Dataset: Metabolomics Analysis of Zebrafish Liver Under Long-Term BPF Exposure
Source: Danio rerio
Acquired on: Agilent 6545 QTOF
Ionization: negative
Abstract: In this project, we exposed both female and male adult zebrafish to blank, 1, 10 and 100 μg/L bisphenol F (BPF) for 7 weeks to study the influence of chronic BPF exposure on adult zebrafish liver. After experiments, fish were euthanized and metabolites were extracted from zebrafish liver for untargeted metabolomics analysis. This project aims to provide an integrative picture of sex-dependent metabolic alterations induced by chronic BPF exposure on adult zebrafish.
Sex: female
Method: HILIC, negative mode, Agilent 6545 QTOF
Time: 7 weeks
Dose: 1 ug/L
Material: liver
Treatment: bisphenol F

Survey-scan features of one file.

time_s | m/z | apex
16 | 119.0 | 1.2e4
23 | 119.0 | 1.1e4
34 | 119.0 | 1.2e4
36 | 103.0 | 6.6e2
37 | 240.9 | 5.0e2
37 | 87.0 | 4.9e2
37 | 270.9 | 4.6e2
37 | 261.9 | 4.6e2
38 | 249.0 | 4.7e4
38 | 279.9 | 4.6e2
44 | 169.1 | 7.0e2
44 | 83.0 | 6.0e2
44 | 154.9 | 4.9e2
45 | 166.1 | 2.7e3
45 | 143.1 | 5.2e2
45 | 485.1 | 4.4e2
46 | 336.9 | 1.2e3
47 | 173.0 | 3.3e3
47 | 89.0 | 7.4e2
47 | 293.2 | 4.6e2
48 | 104.0 | 1.7e3
48 | 171.0 | 7.3e2
49 | 106.0 | 9.6e2
49 | 208.9 | 6.6e2
49 | 258.9 | 4.7e2
50 | 95.0 | 1.5e4
50 | 97.0 | 6.4e2
53 | 683.3 | 2.6e3
53 | 250.0 | 7.0e2
54 | 509.3 | 9.0e4
55 | 865.5 | 6.3e4
55 | 507.3 | 1.7e3
55 | 298.9 | 1.7e3
55 | 525.3 | 1.2e3
55 | 495.3 | 4.8e2
56 | 311.2 | 4.8e3
56 | 325.2 | 4.1e3
56 | 473.3 | 3.8e3
56 | 265.1 | 2.8e3
56 | 339.2 | 2.3e3
56 | 747.5 | 1.6e3
56 | 279.2 | 1.3e3
56 | 773.5 | 1.3e3
56 | 590.4 | 9.6e2
56 | 481.3 | 5.5e2
57 | 321.2 | 3.9e3
57 | 362.2 | 2.7e3
57 | 297.2 | 1.6e3
57 | 434.2 | 8.1e2
57 | 388.2 | 7.5e2
57 | 719.5 | 7.1e2
57 | 408.2 | 5.4e2
57 | 386.2 | 5.2e2
57 | 535.3 | 4.4e2
58 | 834.5 | 1.1e4
58 | 605.4 | 4.2e3
58 | 591.4 | 7.8e2
58 | 370.0 | 6.9e2
59 | 327.2 | 2.3e5
59 | 281.2 | 9.8e4
59 | 883.5 | 3.9e4
59 | 279.2 | 3.1e4
59 | 881.5 | 2.5e4
59 | 301.2 | 2.2e4
59 | 885.5 | 1.4e4
59 | 855.5 | 5.9e3
59 | 806.5 | 5.3e3
59 | 857.5 | 4.2e3
59 | 879.5 | 2.9e3
59 | 331.3 | 2.5e3
59 | 307.3 | 1.8e3
59 | 305.2 | 1.4e3
59 | 454.2 | 1.2e3
59 | 907.5 | 1.1e3
59 | 305.2 | 1.1e3
59 | 909.5 | 1.0e3
59 | 905.5 | 8.2e2
59 | 832.5 | 7.6e2
59 | 269.2 | 7.4e2
59 | 903.5 | 6.9e2
59 | 285.3 | 5.2e2
59 | 267.2 | 5.1e2
59 | 911.6 | 5.1e2
59 | 125.9 | 5.0e2
59 | 869.5 | 4.9e2
60 | 429.4 | 5.7e3
60 | 697.3 | 2.0e3
60 | 277.2 | 1.3e3
61 | 309.2 | 1.5e3
61 | 115.1 | 6.5e2
61 | 309.2 | 5.8e2
62 | 283.3 | 2.3e5
62 | 293.2 | 5.2e4
62 | 374.2 | 4.1e3
62 | 336.3 | 2.9e3
62 | 236.1 | 7.2e2
62 | 269.2 | 6.9e2
62 | 183.0 | 6.0e2
62 | 297.2 | 5.4e2
62 | 814.5 | 5.4e2
